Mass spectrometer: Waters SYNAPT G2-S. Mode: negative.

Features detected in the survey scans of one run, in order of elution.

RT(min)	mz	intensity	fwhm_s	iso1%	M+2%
2.85	571.129	7.9e2	4	-	-
2.87	272.882	5.3e2	15	-	-
2.90	202.018	1.9e3	6	-	-
2.90	194.905	1.2e3	61	-	-
2.90	267.062	5.0e2	5	-	-
2.92	249.063	2.6e3	6	-	-
2.92	317.050	7.9e2	5	-	-
2.92	135.031	6.4e2	7	-	-
2.92	271.076	4.1e2	7	-	-
2.93	364.101	5.4e2	10	-	-
2.93	632.067	4.7e2	7	-	-
2.93	430.838	4.3e2	55	-	-
2.96	588.102	2.0e3	8	27	12
2.96	610.086	1.4e3	7	31	-
3.00	330.880	7.2e2	53	-	-
3.03	595.139	7.0e2	4	-	-
3.03	366.930	4.3e2	22	-	-
3.03	254.927	4.0e2	14	-	-
3.05	411.108	1.5e3	4	22	-
3.05	512.851	4.2e2	11	-	-
3.07	354.078	1.5e3	6	-	-
3.07	272.022	1.2e3	7	-	-
3.07	370.044	1.1e3	7	18	-
3.07	490.052	8.9e2	5	-	-
3.07	254.917	6.9e2	13	-	-
3.07	407.997	6.4e2	5	-	-
3.07	580.019	5.3e2	4	-	-
3.07	626.027	4.4e2	8	-	-
3.08	88.041	4.1e3	5	-	-
3.08	308.072	3.8e3	5	12	-
3.08	459.195	3.4e3	3	-	-
3.08	240.085	3.2e3	5	-	-
3.08	146.083	1.9e3	5	-	-
3.08	302.056	1.8e3	5	-	-
3.08	422.064	1.6e3	5	-	-
3.08	444.046	1.5e3	5	-	-
3.08	376.059	1.5e3	5	-	-
3.08	276.062	1.3e3	5	-	-
3.08	481.177	1.1e3	3	-	-
3.08	370.042	9.4e2	6	21	-
3.08	330.116	7.7e2	6	-	-
3.08	512.033	7.7e2	5	-	-
3.08	558.040	7.1e2	5	-	-
3.08	506.017	6.9e2	6	-	-
3.08	278.059	6.1e2	4	-	-
3.08	595.169	6.0e2	7	-	-
3.08	438.031	5.3e2	5	-	-
3.08	527.181	5.2e2	3	-	-
3.08	271.016	5.0e2	6	-	-
3.08	358.147	4.6e2	5	-	-
3.10	330.575	3.5e3	8	36	-
3.10	728.100	2.8e3	7	23	-
3.10	700.102	4.3e2	5	-	-
3.12	796.088	1.1e3	7	-	-
3.12	824.206	1.0e3	6	-	-
3.12	382.099	8.7e2	5	-	-
3.12	389.061	7.5e2	6	-	-
3.12	722.087	6.5e2	6	-	-
3.12	331.573	6.3e2	6	-	-
3.12	341.565	6.2e2	7	-	-
3.12	534.841	4.5e2	40	-	-
3.12	357.088	4.3e2	6	-	-
3.15	398.867	8.7e2	54	-	-
3.15	586.855	5.2e2	32	-	-
3.15	864.075	5.0e2	7	-	-
3.15	411.602	4.3e2	8	-	-
3.18	265.027	5.0e2	10	-	-
3.18	514.888	4.8e2	13	-	-
3.18	656.884	4.5e2	13	-	-
3.22	272.883	5.4e2	25	-	-
3.25	117.056	1.1e3	5	-	-
3.25	289.885	7.2e2	20	-	-
3.25	185.043	6.8e2	4	-	-
3.25	360.913	6.5e2	10	-	-
3.25	247.013	4.8e2	4	-	-
3.25	226.877	4.2e2	30	-	-
3.27	366.079	3.2e3	4	-	-
3.27	388.061	2.8e3	4	-	-
3.27	243.044	1.2e3	7	-	-
3.27	322.907	4.2e2	20	-	-
3.27	524.035	3.9e2	4	-	-
3.30	248.079	2.1e3	7	-	-
3.30	204.053	8.8e2	6	-	-
3.33	639.175	2.9e3	5	33	-
3.33	661.155	1.4e3	5	-	-
3.33	243.880	1.1e3	185	-	-
3.35	295.139	1.2e3	6	-	-
3.35	240.870	4.2e2	23	-	-
3.36	240.910	6.4e2	33	-	-
3.36	434.916	4.2e2	9	-	-
3.38	292.984	4.2e2	4	-	-
3.40	167.033	2.6e3	6	8	-
3.40	235.020	1.4e3	5	-	-
3.40	303.009	9.1e2	9	-	-
3.40	370.994	5.6e2	5	-	-
3.40	438.979	5.2e2	6	-	-
3.42	172.992	1.8e3	8	-	-
3.42	303.006	1.1e3	7	-	-
3.42	145.051	4.8e2	5	-	-
3.42	506.966	4.0e2	5	-	-
